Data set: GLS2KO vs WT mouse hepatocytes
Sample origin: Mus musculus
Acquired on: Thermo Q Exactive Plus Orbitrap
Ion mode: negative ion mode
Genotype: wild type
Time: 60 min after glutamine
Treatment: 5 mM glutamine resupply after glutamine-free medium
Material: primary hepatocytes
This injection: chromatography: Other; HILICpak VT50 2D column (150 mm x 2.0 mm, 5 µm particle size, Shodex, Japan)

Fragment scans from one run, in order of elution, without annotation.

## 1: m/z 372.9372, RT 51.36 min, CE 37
strong (>30%): 126.905

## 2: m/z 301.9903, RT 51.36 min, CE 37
strong (>30%): 126.905
medium (5-30%): 72.415 67.383 172.931
weak (<5%): 171.082 99.310 55.126 75.383 64.630 50.621 53.835

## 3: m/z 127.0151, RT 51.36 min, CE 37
strong (>30%): 126.905

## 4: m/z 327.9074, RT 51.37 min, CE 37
strong (>30%): 126.905

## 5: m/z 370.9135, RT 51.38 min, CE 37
strong (>30%): 126.905

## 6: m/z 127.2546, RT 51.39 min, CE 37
strong (>30%): 126.905
weak (<5%): 127.052

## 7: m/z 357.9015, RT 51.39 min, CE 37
strong (>30%): 126.905
medium (5-30%): 210.633 184.929 54.074 67.399 66.839

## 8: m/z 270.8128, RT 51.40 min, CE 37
strong (>30%): 126.905

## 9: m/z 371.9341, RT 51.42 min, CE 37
strong (>30%): 126.905

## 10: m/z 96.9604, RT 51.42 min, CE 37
strong (>30%): 96.960
medium (5-30%): 71.674 71.670 52.026

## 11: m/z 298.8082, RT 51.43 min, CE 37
strong (>30%): 126.905
medium (5-30%): 72.291 93.757 63.405 156.604 68.000 51.620

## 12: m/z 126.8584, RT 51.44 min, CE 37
strong (>30%): 126.905

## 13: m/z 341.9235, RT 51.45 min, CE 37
strong (>30%): 126.905

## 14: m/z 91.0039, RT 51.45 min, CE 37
strong (>30%): 70.523 70.519
medium (5-30%): 73.281 67.831

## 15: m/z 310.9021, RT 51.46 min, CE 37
strong (>30%): 126.905
medium (5-30%): 289.243 233.048

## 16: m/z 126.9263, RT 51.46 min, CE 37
strong (>30%): 126.905

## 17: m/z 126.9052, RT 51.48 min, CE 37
strong (>30%): 126.905

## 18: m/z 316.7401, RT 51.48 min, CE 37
strong (>30%): 316.740
medium (5-30%): 126.905
weak (<5%): 233.917 71.917

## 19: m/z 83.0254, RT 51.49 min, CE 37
strong (>30%): 83.025
medium (5-30%): 72.434 78.766 76.421
weak (<5%): 80.324

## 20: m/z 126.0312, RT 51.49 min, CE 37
strong (>30%): 67.150 56.650 89.832 67.058 63.240 121.560

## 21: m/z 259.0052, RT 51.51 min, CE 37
strong (>30%): 75.009 254.010 66.147 100.516 122.083 113.394

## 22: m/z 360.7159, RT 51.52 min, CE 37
strong (>30%): 360.716 126.905
medium (5-30%): 70.968
weak (<5%): 92.961

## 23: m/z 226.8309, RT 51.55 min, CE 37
strong (>30%): 226.831 99.926
weak (<5%): 74.068 95.090

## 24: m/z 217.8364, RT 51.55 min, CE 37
strong (>30%): 217.837 126.905
medium (5-30%): 205.239 150.499 96.648 61.329 65.644

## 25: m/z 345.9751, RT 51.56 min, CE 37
strong (>30%): 100.947
medium (5-30%): 71.739 71.735 70.437 60.612 218.721 104.226

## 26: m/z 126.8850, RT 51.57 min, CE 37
strong (>30%): 126.905
weak (<5%): 127.052

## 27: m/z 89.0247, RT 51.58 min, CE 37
strong (>30%): 89.025
medium (5-30%): 72.619 84.116

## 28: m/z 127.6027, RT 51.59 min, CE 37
strong (>30%): 74.310 80.447 113.403 74.682 62.365

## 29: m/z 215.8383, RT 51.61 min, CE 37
strong (>30%): 215.838 126.905
weak (<5%): 114.974 66.986

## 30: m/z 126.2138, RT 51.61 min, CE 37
strong (>30%): 71.244 126.212
medium (5-30%): 97.388 120.002 97.476 51.579 52.363

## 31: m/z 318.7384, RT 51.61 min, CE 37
strong (>30%): 318.739
medium (5-30%): 126.905
weak (<5%): 277.110 127.838

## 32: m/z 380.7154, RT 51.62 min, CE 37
strong (>30%): 126.905
medium (5-30%): 380.716

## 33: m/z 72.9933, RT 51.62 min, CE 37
strong (>30%): 72.993 72.306

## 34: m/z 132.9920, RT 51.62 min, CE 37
strong (>30%): 68.996 107.271

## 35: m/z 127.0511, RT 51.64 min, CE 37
strong (>30%): 126.905

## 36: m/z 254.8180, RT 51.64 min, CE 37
strong (>30%): 126.905
medium (5-30%): 254.818

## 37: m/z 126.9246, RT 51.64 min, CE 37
strong (>30%): 126.905
weak (<5%): 127.050

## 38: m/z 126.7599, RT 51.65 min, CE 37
strong (>30%): 126.905

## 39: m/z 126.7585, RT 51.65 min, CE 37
strong (>30%): 126.905

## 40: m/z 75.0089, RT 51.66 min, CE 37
strong (>30%): 75.009
medium (5-30%): 72.993

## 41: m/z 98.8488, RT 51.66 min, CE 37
strong (>30%): 82.954

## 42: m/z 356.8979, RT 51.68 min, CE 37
strong (>30%): 126.905
weak (<5%): 70.876

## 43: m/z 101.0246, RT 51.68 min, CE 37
strong (>30%): 84.951

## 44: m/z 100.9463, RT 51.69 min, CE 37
strong (>30%): 100.946
weak (<5%): 84.951

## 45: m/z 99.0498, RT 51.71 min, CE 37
strong (>30%): 82.954

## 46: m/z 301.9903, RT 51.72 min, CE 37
strong (>30%): 126.905
weak (<5%): 102.056

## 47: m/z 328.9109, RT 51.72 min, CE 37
strong (>30%): 126.905 98.949
medium (5-30%): 124.567
weak (<5%): 94.828 52.456

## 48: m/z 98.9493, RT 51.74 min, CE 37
strong (>30%): 98.949
weak (<5%): 82.954

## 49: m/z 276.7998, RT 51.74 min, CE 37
strong (>30%): 126.905 276.800

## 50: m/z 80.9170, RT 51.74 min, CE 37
strong (>30%): 80.917
weak (<5%): 63.136

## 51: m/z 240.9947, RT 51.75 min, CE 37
strong (>30%): 75.009
medium (5-30%): 126.905 58.071 146.893 155.938
